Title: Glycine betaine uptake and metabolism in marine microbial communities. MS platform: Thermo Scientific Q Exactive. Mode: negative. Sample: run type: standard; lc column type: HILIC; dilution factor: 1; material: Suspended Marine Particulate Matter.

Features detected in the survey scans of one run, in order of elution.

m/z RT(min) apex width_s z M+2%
173.082 16.57 1.6e5 13 - -
284.268 16.57 1.4e5 7 - -
214.933 16.60 1.6e5 9 - -
174.965 16.60 8.9e4 6 - -
213.073 16.62 1.7e5 89 - -
96.056 16.62 1.1e5 10 - -
171.138 16.62 1.1e5 6 - -
265.911 16.65 1.3e5 15 - -
198.078 16.66 2.6e5 6 - -
97.040 16.66 1.9e5 22 - -
90.009 16.66 1.8e5 21 - -
93.008 16.66 1.6e5 7 - -
135.055 16.66 1.5e5 9 - -
173.046 16.66 1.5e5 20 - -
92.024 16.68 5.3e5 7 - -
89.023 16.68 1.5e5 12 - -
114.019 16.68 1.3e5 17 - -
256.947 16.68 1.3e5 7 - -
99.019 16.69 2.0e5 26 - -
164.046 16.69 1.5e5 9 - -
103.998 16.69 1.2e5 21 - -
222.915 16.69 9.7e4 9 - -
339.905 16.72 1.9e5 11 - -
61.009 16.72 1.5e5 10 - -
111.936 16.72 1.3e5 36 - -
63.999 16.76 1.7e5 30 - -
188.954 16.76 1.5e5 14 - -
280.906 16.76 1.3e5 12 - -
61.027 16.79 3.1e5 6 - -
227.991 16.79 2.1e5 12 - -
60.974 16.79 1.8e5 11 - -
72.008 16.80 1.5e5 12 - -
143.070 16.80 1.3e5 18 - -
61.010 16.83 1.7e5 15 - -
125.035 16.83 1.4e5 11 - -
121.040 16.85 1.8e5 7 - -
249.970 16.86 1.3e5 9 - -
61.017 16.88 5.9e5 8 - -
60.967 16.88 4.6e5 7 - -
80.011 16.88 2.0e5 49 - -
214.081 16.88 1.1e5 13 - -
114.935 16.90 3.3e5 55 - -
74.024 16.91 1.9e5 32 - -
152.046 16.91 1.7e5 7 - -
113.023 16.91 1.0e5 6 - -
85.028 16.93 1.5e5 38 - -
60.979 16.96 3.0e5 16 - -
61.009 16.96 1.8e5 16 - -
61.003 16.97 2.5e5 14 - -
174.974 16.97 1.6e5 7 - -
198.956 16.97 1.2e5 6 - -
100.003 16.99 1.4e5 12 - -
168.960 17.00 1.5e5 9 - -
214.080 17.00 1.3e5 8 - -
61.027 17.02 3.3e5 28 - -
108.019 17.02 1.7e5 15 - -
256.947 17.02 1.2e5 15 - -
272.924 17.02 1.0e5 10 - -
99.925 17.04 1.7e5 18 - -
143.915 17.04 1.1e5 25 - -
146.024 17.04 1.0e5 7 - -
61.036 17.05 2.2e5 13 - -
226.054 17.05 1.9e5 58 - -
157.086 17.05 1.6e5 15 - -
280.906 17.07 1.6e5 15 - -
61.027 17.08 3.2e5 31 - -
188.954 17.10 1.5e5 31 - -
192.963 17.10 1.2e5 6 - -
63.999 17.13 1.8e5 17 - -
177.077 17.14 2.3e5 37 - -
97.040 17.14 2.2e5 29 - -
137.035 17.14 1.8e5 25 - -
172.062 17.14 1.7e5 9 - -
72.008 17.14 1.6e5 17 - -
100.039 17.14 1.5e5 12 - -
121.051 17.16 5.8e5 20 - -
122.035 17.16 5.6e5 21 - -
163.062 17.16 5.4e5 5 - -
105.045 17.16 5.2e5 5 - -
131.035 17.16 5.2e5 7 - -
134.035 17.16 4.7e5 15 - -
130.040 17.16 4.0e5 6 - -
159.067 17.16 3.9e5 25 - -
108.019 17.16 3.4e5 5 - -
147.067 17.16 3.1e5 4 - -
227.991 17.16 2.2e5 11 - -
198.078 17.16 2.1e5 24 - -
173.082 17.16 2.0e5 10 - -
134.071 17.16 1.8e5 17 - -
60.973 17.16 1.7e5 16 - -
119.024 17.16 1.6e5 9 - -
201.078 17.16 1.1e5 12 - -
185.083 17.16 1.0e5 7 - -
160.051 17.18 2.3e5 23 - -
123.901 17.18 1.9e5 15 - -
96.056 17.18 1.6e5 9 - -
256.947 17.18 1.4e5 15 - -
110.043 17.18 1.3e5 8 - -
139.937 17.18 9.8e4 8 - -
114.019 17.19 1.8e5 23 - -
